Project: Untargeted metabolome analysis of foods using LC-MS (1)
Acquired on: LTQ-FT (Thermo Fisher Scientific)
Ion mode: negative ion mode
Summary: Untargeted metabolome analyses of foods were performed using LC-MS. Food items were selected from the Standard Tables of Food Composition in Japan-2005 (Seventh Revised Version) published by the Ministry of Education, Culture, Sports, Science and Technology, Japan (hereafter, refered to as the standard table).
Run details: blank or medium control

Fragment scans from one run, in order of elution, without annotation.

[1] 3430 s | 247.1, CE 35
peak_mz <- c(229.1)
relInt <- c(100)

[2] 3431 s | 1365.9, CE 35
peak_mz <- c(1105.9, 1206.2)
relInt <- c(55, 100)

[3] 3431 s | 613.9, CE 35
peak_mz <- c(215.1, 270.0, 295.5, 357.1, 375.4, 437.2, 477.2, 496.0, 517.7, 527.9, 529.2, 545.0, 549.6, 551.0, 567.0, 567.7, 571.4, 577.8, 587.1, 599.9, 604.5, 613.6)
relInt <- c(50, 17, 6, 17, 5, 16, 35, 10, 98, 41, 19, 27, 24, 20, 100, 30, 7, 45, 17, 25, 90, 33)

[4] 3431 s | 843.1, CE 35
peak_mz <- c(612.0, 734.9, 744.0, 758.4, 779.4, 787.3, 797.4, 824.1, 824.8, 843.4)
relInt <- c(42, 22, 46, 28, 100, 42, 66, 46, 27, 67)

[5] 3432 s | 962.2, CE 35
peak_mz <- c(906.1, 926.5, 935.9, 943.7, 944.4, 953.1, 962.5)
relInt <- c(22, 100, 17, 49, 12, 27, 11)

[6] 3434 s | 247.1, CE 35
peak_mz <- c(229.1)
relInt <- c(100)

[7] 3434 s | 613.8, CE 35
peak_mz <- c(303.0, 435.9, 442.0, 456.9, 471.2, 472.6, 475.2, 500.0, 511.1, 529.3, 542.2, 553.6, 567.0, 568.9, 569.6, 577.7, 581.3, 582.4, 591.1, 595.6, 596.2)
relInt <- c(7, 7, 5, 19, 9, 13, 14, 6, 12, 35, 24, 20, 35, 19, 12, 20, 12, 5, 9, 100, 30)

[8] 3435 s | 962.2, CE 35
peak_mz <- c(915.4, 941.7, 942.3, 944.5)
relInt <- c(49, 29, 43, 100)

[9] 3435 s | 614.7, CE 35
peak_mz <- c(297.9, 319.3, 359.3, 363.0, 412.4, 498.8, 518.2, 522.2, 526.4, 528.2, 550.9, 556.3, 567.9, 569.2, 571.5, 578.0, 586.5, 587.1, 587.9, 596.0, 596.8)
relInt <- c(14, 49, 21, 46, 7, 49, 7, 40, 10, 39, 23, 13, 62, 23, 26, 57, 16, 13, 60, 67, 100)

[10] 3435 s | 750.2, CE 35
peak_mz <- c(316.3, 560.3, 579.1, 602.1, 660.0, 676.1, 703.8, 707.5, 732.1, 733.0, 742.3)
relInt <- c(66, 21, 34, 27, 66, 41, 100, 80, 57, 92, 55)

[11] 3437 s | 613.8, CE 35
peak_mz <- c(339.8, 355.2, 394.5, 405.5, 459.5, 527.4, 530.6, 548.6, 549.7, 551.1, 557.1, 559.8, 567.3, 568.3, 569.6, 577.0, 586.4, 591.4, 595.2, 596.0, 597.0, 598.8)
relInt <- c(12, 9, 13, 11, 32, 23, 22, 22, 25, 19, 15, 10, 59, 51, 93, 12, 25, 49, 73, 100, 12, 18)

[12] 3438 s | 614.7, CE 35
peak_mz <- c(311.0, 453.0, 469.1, 518.1, 547.9, 550.2, 553.7, 568.3, 569.1, 570.1, 593.4, 594.6, 596.5, 597.4, 606.0)
relInt <- c(7, 14, 30, 27, 28, 10, 16, 32, 88, 6, 39, 15, 100, 23, 42)

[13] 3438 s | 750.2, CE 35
peak_mz <- c(489.5, 563.8, 667.1, 676.8, 678.3, 691.8, 703.6, 704.9, 706.1, 730.0, 731.8, 732.9, 735.0)
relInt <- c(35, 43, 9, 100, 44, 24, 69, 19, 29, 85, 17, 22, 12)

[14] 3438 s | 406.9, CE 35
peak_mz <- c(265.0, 292.9, 310.9, 362.7, 371.0, 389.3)
relInt <- c(5, 7, 100, 5, 7, 36)

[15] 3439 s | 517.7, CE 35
peak_mz <- c(158.9, 214.2, 343.1, 405.9, 415.1, 430.2, 435.8, 446.3, 449.0, 468.7, 470.9, 471.7, 472.8, 474.3, 480.0, 481.5, 482.5, 499.0, 499.8, 508.5)
relInt <- c(12, 7, 22, 10, 11, 4, 34, 6, 43, 10, 100, 34, 16, 7, 10, 43, 37, 98, 16, 14)

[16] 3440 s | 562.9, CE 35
peak_mz <- c(200.9, 255.2, 257.1, 360.6, 374.0, 399.1, 404.0, 473.4, 500.6, 506.9, 509.0, 516.0, 517.2, 518.4, 519.1, 525.5, 535.1, 536.8, 545.4, 546.9, 548.6, 563.1)
relInt <- c(10, 5, 10, 40, 10, 14, 22, 12, 33, 7, 6, 27, 29, 37, 7, 12, 19, 16, 100, 29, 8, 18)

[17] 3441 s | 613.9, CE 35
peak_mz <- c(199.2, 312.8, 365.4, 399.2, 401.2, 418.9, 517.6, 524.7, 529.0, 530.2, 539.4, 558.7, 567.4, 568.1, 568.9, 570.3, 572.6, 576.8, 577.7, 587.8, 590.8, 596.0)
relInt <- c(13, 18, 24, 41, 19, 42, 55, 47, 20, 14, 21, 24, 19, 47, 25, 22, 31, 27, 41, 13, 19, 100)

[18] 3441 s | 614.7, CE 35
peak_mz <- c(384.5, 441.6, 442.8, 464.4, 479.1, 486.8, 489.1, 497.1, 518.2, 552.4, 554.2, 555.5, 566.4, 568.7, 571.1, 583.9, 586.9, 590.1, 596.7, 597.4, 605.5, 614.5)
relInt <- c(29, 13, 16, 17, 11, 33, 13, 15, 25, 12, 24, 11, 50, 100, 46, 79, 26, 14, 99, 35, 31, 12)

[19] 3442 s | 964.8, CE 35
peak_mz <- c(772.0, 869.2, 894.1, 920.7, 931.8, 933.3, 934.7, 946.5, 949.2)
relInt <- c(45, 18, 26, 30, 100, 29, 38, 46, 19)

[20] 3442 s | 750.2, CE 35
peak_mz <- c(522.1, 582.0, 597.9, 621.7, 650.0, 675.5, 687.5, 704.0, 704.6, 705.6, 706.8, 719.6, 727.1, 727.7, 732.4)
relInt <- c(8, 30, 15, 6, 14, 18, 14, 100, 33, 8, 17, 6, 13, 18, 19)

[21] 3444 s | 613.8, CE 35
peak_mz <- c(265.1, 347.9, 359.2, 392.0, 399.6, 428.5, 435.2, 507.5, 517.2, 518.3, 520.4, 529.7, 542.3, 544.9, 550.1, 568.0, 576.8, 577.6, 595.0, 595.9, 597.1, 613.5)
relInt <- c(18, 16, 7, 22, 16, 11, 8, 11, 26, 19, 37, 14, 21, 12, 20, 82, 15, 25, 62, 100, 16, 7)

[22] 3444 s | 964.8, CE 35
peak_mz <- c(412.9, 804.2, 832.1, 880.0, 913.2, 920.8, 942.6, 947.1, 962.4, 964.7)
relInt <- c(38, 9, 27, 28, 65, 23, 37, 100, 9, 57)

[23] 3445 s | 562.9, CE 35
peak_mz <- c(171.0, 227.1, 289.6, 311.1, 323.3, 344.9, 405.4, 414.3, 419.6, 420.2, 467.4, 503.5, 516.6, 517.3, 526.2, 536.2, 545.1, 546.2, 562.8)
relInt <- c(7, 5, 10, 6, 7, 5, 10, 15, 15, 12, 8, 24, 19, 100, 11, 12, 40, 7, 10)

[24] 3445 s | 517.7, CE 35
peak_mz <- c(153.1, 159.3, 201.3, 220.9, 227.1, 253.9, 307.7, 371.2, 387.3, 388.9, 409.6, 421.5, 443.2, 461.9, 471.1, 472.4, 473.5, 481.5, 482.2, 488.9, 499.8)
relInt <- c(9, 11, 7, 8, 40, 15, 11, 20, 10, 21, 31, 14, 19, 16, 19, 30, 21, 36, 16, 31, 100)

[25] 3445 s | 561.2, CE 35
peak_mz <- c(187.0, 396.0, 457.6, 465.4, 471.8, 475.9, 493.1, 498.2, 499.4, 500.8, 501.8, 503.0, 515.0, 515.8, 517.6, 525.0, 531.0, 539.1, 542.3, 543.1, 543.9, 551.7)
relInt <- c(23, 18, 13, 32, 62, 27, 27, 24, 92, 26, 28, 18, 100, 44, 31, 36, 29, 20, 58, 41, 42, 50)

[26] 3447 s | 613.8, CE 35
peak_mz <- c(363.9, 394.0, 462.9, 484.4, 497.2, 504.1, 517.4, 543.0, 546.1, 550.0, 566.3, 567.0, 568.0, 569.0, 571.6, 577.6, 581.0, 591.3, 595.3, 596.6, 599.5, 604.7)
relInt <- c(46, 16, 16, 20, 21, 30, 34, 37, 21, 15, 30, 24, 33, 19, 18, 56, 20, 53, 75, 100, 34, 34)

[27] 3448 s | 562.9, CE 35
peak_mz <- c(218.1, 324.2, 345.1, 347.0, 436.0, 449.5, 455.8, 466.3, 488.7, 515.7, 517.2, 519.1, 526.4, 528.0, 534.7, 543.6, 545.1, 545.9)
relInt <- c(14, 14, 12, 9, 10, 32, 8, 16, 33, 23, 65, 100, 22, 44, 26, 29, 50, 21)

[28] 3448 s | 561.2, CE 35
peak_mz <- c(267.1, 283.4, 304.9, 375.1, 413.3, 426.3, 464.9, 465.5, 473.0, 475.0, 476.6, 502.2, 512.9, 514.9, 517.0, 520.1, 527.4, 529.4, 538.4, 543.0)
relInt <- c(8, 32, 14, 13, 8, 15, 27, 10, 15, 20, 21, 19, 21, 100, 69, 12, 29, 12, 23, 13)

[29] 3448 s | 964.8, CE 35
peak_mz <- c(700.0, 873.0, 893.8, 918.0, 926.9, 933.9, 946.2, 946.8)
relInt <- c(9, 12, 59, 26, 4, 53, 100, 23)

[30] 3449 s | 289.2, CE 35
peak_mz <- c(227.1, 270.7, 271.3)
relInt <- c(5, 5, 100)
